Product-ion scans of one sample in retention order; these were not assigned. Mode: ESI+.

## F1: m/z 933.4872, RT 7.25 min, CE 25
463.221 <3>
481.229 <3>
509.204 <4>
527.214 <2>
865.500 <100>

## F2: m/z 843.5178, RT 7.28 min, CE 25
120.967 <24>
184.074 <31>
185.078 <3>
195.004 <4>
339.290 <39>
361.272 <5>
385.275 <27>
407.257 <45>
459.250 <52>
487.221 <4>
505.234 <100>
843.514 <10>

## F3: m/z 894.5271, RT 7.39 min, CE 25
86.097 <18>
146.982 <23>
184.074 <24>
283.019 <5>
507.247 <4>
508.252 <4>
526.334 <2>
621.489 <5>
643.472 <100>
767.465 <54>
826.358 <2>
826.538 <82>

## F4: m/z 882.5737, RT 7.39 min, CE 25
86.097 <7>
125.000 <2>
184.074 <100>
222.090 <6>
282.111 <2>
283.020 <6>
354.132 <3>
578.382 <3>
580.540 <3>

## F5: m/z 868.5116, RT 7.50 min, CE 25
86.097 <19>
88.945 <3>
146.983 <22>
184.074 <18>
337.274 <2>
389.306 <3>
550.332 <2>
595.474 <12>
617.457 <100>
617.575 <3>
741.450 <60>
800.523 <89>
800.697 <3>
868.525 <13>

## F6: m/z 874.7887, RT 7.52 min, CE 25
86.097 <21>
91.909 <9>
146.983 <11>
184.073 <46>
243.214 <8>
250.150 <9>
575.505 <100>
577.524 <53>
593.450 <21>
601.518 <52>
603.533 <14>
691.518 <16>
717.446 <18>
776.522 <36>

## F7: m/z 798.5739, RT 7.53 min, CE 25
86.097 <5>
95.086 <3>
125.001 <2>
184.074 <100>
339.291 <26>
340.294 <22>
361.274 <7>
362.278 <8>
615.502 <4>
798.568 <9>

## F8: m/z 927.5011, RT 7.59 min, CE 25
103.052 <3>
268.981 <3>
286.991 <100>
305.002 <5>
509.206 <3>
927.500 <82>

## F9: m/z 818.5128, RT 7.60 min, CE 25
83.953 <3>
86.097 <32>
146.982 <4>
162.956 <75>
184.074 <75>
185.079 <5>
320.762 <3>
355.069 <4>
404.258 <4>
597.489 <5>
601.509 <4>
635.446 <16>
694.490 <18>
759.438 <100>
818.510 <63>

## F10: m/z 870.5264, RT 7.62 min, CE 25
86.097 <11>
125.000 <2>
146.982 <12>
184.074 <100>
283.020 <3>
597.487 <4>
619.473 <26>
743.464 <17>
802.538 <32>

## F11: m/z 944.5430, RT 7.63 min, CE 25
77.052 <3>
86.097 <13>
146.982 <17>
489.243 <2>
526.329 <3>
550.332 <2>
671.508 <4>
693.488 <100>
817.481 <41>
876.554 <59>

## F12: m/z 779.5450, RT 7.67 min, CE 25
86.097 <4>
125.000 <2>
184.074 <100>
185.077 <12>
779.543 <6>

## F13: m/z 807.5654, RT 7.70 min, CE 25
86.097 <6>
125.000 <3>
184.074 <100>
185.077 <29>
186.078 <19>
187.082 <2>
807.560 <6>

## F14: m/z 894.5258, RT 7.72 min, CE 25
86.097 <15>
146.982 <21>
184.074 <4>
283.020 <2>
550.331 <4>
551.133 <2>
621.490 <14>
638.165 <3>
643.472 <100>
767.304 <2>
767.465 <60>
826.354 <2>
826.538 <84>
835.456 <2>
894.526 <2>

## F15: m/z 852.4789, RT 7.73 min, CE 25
85.047 <3>
86.097 <2>
124.938 <2>
142.949 <3>
146.982 <3>
184.074 <10>
437.205 <9>
509.206 <12>
669.487 <11>
765.446 <100>
793.478 <4>
852.473 <20>

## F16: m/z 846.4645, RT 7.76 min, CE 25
184.074 <11>
223.973 <11>
367.196 <100>
449.201 <5>
503.188 <6>
663.502 <6>
759.430 <29>
787.482 <2>

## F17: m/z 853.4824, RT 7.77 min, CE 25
86.097 <8>
142.949 <3>
146.982 <18>
184.074 <13>
286.992 <6>
437.205 <7>
438.210 <4>
509.206 <9>
510.208 <8>
551.507 <6>
579.538 <12>
623.506 <6>
648.509 <3>
669.488 <15>
670.492 <28>
765.448 <20>
766.451 <100>
793.484 <4>
794.484 <11>
853.473 <23>

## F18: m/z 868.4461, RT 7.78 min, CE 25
86.097 <15>
162.956 <21>
184.074 <34>
185.077 <3>
391.212 <2>
469.142 <3>
471.177 <5>
525.171 <3>
540.203 <43>
543.184 <11>
612.204 <100>
674.451 <2>
685.481 <4>
781.415 <73>
809.456 <23>
868.454 <18>

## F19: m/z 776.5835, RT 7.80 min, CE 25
86.097 <18>
146.982 <35>
184.074 <47>
285.243 <5>
489.242 <3>
571.474 <10>
593.456 <100>
717.449 <46>

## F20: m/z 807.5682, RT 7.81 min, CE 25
86.097 <5>
125.000 <3>
184.074 <100>
185.078 <25>
186.078 <14>

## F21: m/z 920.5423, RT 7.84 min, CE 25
86.097 <15>
146.982 <22>
184.073 <3>
302.964 <4>
550.326 <3>
647.508 <11>
669.488 <100>
793.480 <48>
852.554 <70>

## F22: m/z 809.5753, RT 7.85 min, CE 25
79.055 <3>
81.071 <5>
83.086 <3>
85.102 <3>
91.055 <4>
93.071 <4>
95.086 <6>
105.071 <3>
109.102 <4>
117.071 <2>
119.086 <3>
123.118 <2>
131.086 <3>
184.074 <19>
185.077 <3>
239.238 <3>
313.274 <5>
314.279 <3>
549.489 <8>
623.506 <11>
624.509 <100>

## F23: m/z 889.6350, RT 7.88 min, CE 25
86.097 <3>
125.001 <2>
126.056 <12>
132.049 <3>
149.075 <5>
184.074 <91>
185.077 <4>
261.127 <10>
307.244 <3>
325.254 <5>
335.237 <7>
353.249 <7>
424.287 <6>
442.296 <34>
501.316 <5>
519.328 <17>
649.393 <3>
682.543 <19>
759.573 <100>
830.571 <8>
831.577 <7>
871.626 <57>

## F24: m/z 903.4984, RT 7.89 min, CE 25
268.980 <3>
286.991 <100>
305.002 <5>
313.275 <4>
485.204 <4>
599.505 <4>
600.511 <5>
603.536 <3>
625.521 <5>
626.524 <11>
647.257 <2>
903.500 <76>

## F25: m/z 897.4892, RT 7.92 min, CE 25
184.074 <6>
298.993 <32>
313.275 <23>
316.995 <6>
343.195 <36>
361.207 <4>
361.276 <4>
399.222 <7>
449.199 <9>
479.189 <9>
497.200 <4>
519.206 <3>
567.209 <3>
585.217 <4>
593.242 <4>
599.508 <3>
611.256 <4>
655.463 <3>
659.253 <3>
735.432 <3>
753.441 <4>
897.484 <100>

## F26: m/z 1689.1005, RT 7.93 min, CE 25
86.097 <5>
125.000 <2>
184.074 <100>
207.999 <2>
830.575 <15>
831.580 <3>

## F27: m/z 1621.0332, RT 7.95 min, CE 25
81.071 <2>
86.097 <2>
95.086 <2>
184.074 <15>
237.221 <2>
311.260 <2>
526.333 <2>
621.490 <100>

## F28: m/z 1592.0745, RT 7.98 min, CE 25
86.097 <4>
184.074 <100>
780.556 <3>
830.572 <16>

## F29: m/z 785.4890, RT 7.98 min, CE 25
81.071 <5>
86.097 <3>
91.055 <4>
95.086 <5>
119.086 <4>
120.967 <20>
164.009 <31>
184.074 <31>
185.077 <13>
186.079 <15>
187.082 <4>
203.181 <4>
313.275 <24>
314.278 <18>
599.506 <6>
600.509 <61>
622.493 <16>
643.473 <8>
644.476 <100>
662.486 <4>
742.452 <35>
785.490 <34>

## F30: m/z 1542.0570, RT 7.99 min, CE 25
86.097 <3>
184.074 <100>
780.556 <22>

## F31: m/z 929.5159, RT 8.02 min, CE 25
268.981 <3>
286.991 <100>
305.002 <4>
339.291 <4>
463.222 <2>
485.204 <3>
625.520 <5>
626.526 <4>
651.537 <5>
652.541 <5>
929.514 <90>

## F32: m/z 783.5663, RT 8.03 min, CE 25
86.097 <6>
125.001 <3>
184.074 <100>
185.078 <31>
186.078 <20>
187.082 <2>
783.569 <8>

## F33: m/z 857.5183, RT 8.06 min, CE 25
86.097 <4>
125.001 <3>
184.074 <77>
185.077 <6>
265.009 <3>
283.020 <100>
575.505 <19>
597.488 <9>
857.515 <22>

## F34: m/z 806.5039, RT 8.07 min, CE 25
86.097 <5>
125.000 <3>
184.074 <100>
185.078 <7>
186.079 <2>
207.999 <7>
621.488 <2>

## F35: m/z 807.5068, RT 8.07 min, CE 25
86.097 <5>
125.001 <3>
184.074 <100>
185.077 <13>
186.078 <2>
207.999 <9>
622.491 <3>

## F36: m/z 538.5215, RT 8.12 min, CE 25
256.264 <32>
274.276 <1>
299.063 <1>
301.061 <1>
309.280 <23>
538.521 <100>

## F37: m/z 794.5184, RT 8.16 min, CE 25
86.097 <10>
125.001 <3>
162.956 <17>
184.074 <100>
185.077 <20>
186.078 <7>
735.439 <18>
794.521 <12>

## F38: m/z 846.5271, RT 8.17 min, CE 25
86.097 <20>
146.982 <33>
162.956 <7>
164.955 <3>
184.074 <13>
465.239 <2>
476.315 <3>
502.332 <5>
573.489 <17>
595.472 <70>
663.471 <3>
719.465 <58>
778.538 <100>
787.459 <16>
846.539 <8>

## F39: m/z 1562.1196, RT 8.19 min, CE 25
86.097 <4>
184.074 <100>
198.090 <2>
756.557 <10>
806.573 <10>
1562.118 <3>

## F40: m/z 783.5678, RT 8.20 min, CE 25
86.097 <6>
125.000 <3>
184.074 <100>
185.077 <33>
186.078 <24>
187.082 <3>
783.567 <7>

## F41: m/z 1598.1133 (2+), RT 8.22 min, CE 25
86.097 <15>
146.982 <7>
184.074 <100>
185.078 <8>
198.090 <12>
502.330 <5>
524.315 <6>
526.331 <9>
619.473 <7>
645.488 <11>
646.491 <7>
769.480 <7>
778.538 <8>
780.555 <8>
802.537 <10>
803.541 <6>
806.574 <7>
807.576 <10>
808.580 <9>
828.553 <17>
829.557 <10>
1598.107 <8>

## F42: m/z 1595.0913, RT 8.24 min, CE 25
86.097 <5>
184.074 <100>
185.077 <3>
806.572 <18>
807.576 <5>

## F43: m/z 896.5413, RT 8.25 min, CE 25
86.097 <16>
92.059 <2>
146.982 <24>
184.075 <7>
337.274 <3>
489.238 <2>
502.328 <2>
524.317 <4>
526.333 <6>
623.504 <8>
645.488 <100>
769.480 <48>
828.554 <77>

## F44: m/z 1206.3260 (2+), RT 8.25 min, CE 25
86.097 <31>
146.982 <43>
184.074 <19>
198.090 <6>
595.475 <7>
597.490 <9>
619.472 <85>
620.475 <38>
645.488 <61>
646.492 <19>
719.468 <6>
743.465 <57>
744.469 <24>
769.482 <38>
770.483 <12>
778.536 <13>
802.539 <100>
803.542 <49>
804.540 <6>
828.554 <63>
829.559 <25>
830.556 <5>

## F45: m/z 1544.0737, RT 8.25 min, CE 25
86.097 <3>
184.074 <100>
185.077 <3>
756.557 <4>
806.572 <13>
807.575 <5>

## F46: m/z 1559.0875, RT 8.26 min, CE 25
86.097 <42>
146.982 <63>
184.074 <57>
185.078 <4>
198.090 <13>
313.273 <4>
524.316 <5>
573.490 <15>
595.472 <70>
596.475 <17>
597.492 <8>
619.472 <97>
620.476 <23>
719.465 <51>
720.470 <12>
743.465 <52>
744.467 <12>
778.539 <100>
779.542 <26>
802.539 <96>
803.542 <26>
1559.086 <8>

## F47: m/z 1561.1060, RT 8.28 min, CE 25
86.097 <6>
184.074 <100>
185.077 <2>
198.090 <3>
780.556 <17>
781.560 <5>

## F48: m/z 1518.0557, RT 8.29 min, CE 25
86.097 <6>
146.982 <8>
184.074 <100>
595.472 <10>
596.475 <9>
719.465 <7>
720.469 <6>
756.557 <4>
778.539 <12>
779.542 <14>
780.556 <27>

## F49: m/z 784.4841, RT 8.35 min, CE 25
86.097 <6>
125.001 <3>
184.074 <100>
185.077 <21>
186.078 <6>
599.507 <2>
643.472 <3>

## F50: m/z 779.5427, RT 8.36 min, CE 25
80.050 <2>
86.097 <22>
87.101 <3>
95.086 <2>
146.982 <73>
147.986 <4>
184.074 <15>
466.246 <2>
573.490 <5>
574.493 <25>
595.472 <17>
596.476 <100>
719.468 <5>
720.469 <60>
779.544 <67>

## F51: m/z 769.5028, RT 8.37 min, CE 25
86.097 <4>
88.113 <3>
125.001 <2>
176.993 <3>
184.074 <93>
185.078 <10>
195.004 <100>
575.506 <15>
597.488 <13>
769.499 <20>

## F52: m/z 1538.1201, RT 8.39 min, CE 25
86.097 <4>
184.074 <100>
185.077 <3>
756.557 <10>
757.560 <3>
782.572 <9>
783.576 <3>

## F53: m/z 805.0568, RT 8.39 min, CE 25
81.071 <3>
86.097 <24>
95.086 <3>
146.982 <74>
184.074 <27>
263.238 <2>
465.239 <6>
599.505 <23>
621.487 <100>
745.480 <50>

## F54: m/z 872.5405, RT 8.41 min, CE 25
86.097 <15>
146.982 <35>
184.074 <7>
465.240 <3>
502.332 <7>
599.506 <15>
621.488 <81>
745.481 <53>
804.554 <100>

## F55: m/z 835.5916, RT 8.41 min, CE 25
86.097 <7>
125.001 <2>
146.982 <2>
184.074 <100>
185.078 <15>
186.078 <2>
222.089 <2>
502.331 <5>
575.505 <3>
621.489 <4>
650.526 <3>
690.500 <2>
745.481 <3>
804.553 <3>
820.525 <2>

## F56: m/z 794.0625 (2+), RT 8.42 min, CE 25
86.097 <11>
146.982 <8>
170.058 <3>
184.074 <100>
185.077 <6>
337.274 <3>
338.277 <2>
443.257 <3>
502.331 <35>
503.333 <4>
576.509 <7>
599.507 <4>
610.483 <4>
621.488 <14>
622.493 <4>
624.508 <13>
745.480 <11>
746.478 <3>
782.573 <7>
804.551 <19>
805.555 <7>
1084.771 <2>

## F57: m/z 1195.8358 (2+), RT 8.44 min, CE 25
86.097 <16>
89.392 <3>
146.982 <30>
184.074 <8>
198.091 <2>
465.242 <2>
502.330 <3>
599.507 <11>
600.514 <3>
621.488 <59>
622.492 <12>
745.481 <46>
746.485 <10>
804.555 <100>
805.558 <22>
1586.132 <5>
1587.114 <3>

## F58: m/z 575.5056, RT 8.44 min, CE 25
79.055 <2>
81.071 <19>
83.086 <9>
85.102 <5>
93.071 <4>
95.086 <20>
97.102 <5>
107.086 <3>
109.102 <12>
111.118 <2>
121.102 <5>
123.118 <8>
133.102 <3>
135.117 <4>
137.133 <4>
147.118 <2>
149.133 <2>
161.133 <2>
163.149 <2>
239.238 <6>
263.238 <5>
575.505 <100>

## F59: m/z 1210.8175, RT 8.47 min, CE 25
203.107 <4>
259.170 <100>
415.177 <3>
563.229 <2>
857.414 <2>

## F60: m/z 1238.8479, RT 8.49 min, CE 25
86.097 <2>
146.982 <3>
184.074 <7>
203.108 <3>
217.159 <2>
259.170 <100>
260.174 <3>
415.177 <2>
527.302 <3>
897.584 <2>
1238.848 <18>

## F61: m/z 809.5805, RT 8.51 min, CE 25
86.097 <6>
125.000 <3>
167.981 <2>
184.074 <100>
185.078 <28>
186.079 <15>
624.508 <7>

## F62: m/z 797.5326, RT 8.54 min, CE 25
86.097 <7>
120.967 <23>
125.001 <3>
184.074 <99>
185.078 <30>
186.079 <19>
195.004 <2>
339.291 <65>
361.272 <11>
441.241 <2>
459.250 <100>

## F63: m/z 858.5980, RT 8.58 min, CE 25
86.097 <5>
125.000 <2>
184.074 <100>

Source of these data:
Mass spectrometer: Thermo Q Exactive Plus Orbitrap
Run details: run type: pooled QC; method: positive mode, reversed phase C18; material: Liver; chromatography: Reversed phase; ACQUITY UPLC CSH C18 (100 x 2.1mm,1.7um)
Title: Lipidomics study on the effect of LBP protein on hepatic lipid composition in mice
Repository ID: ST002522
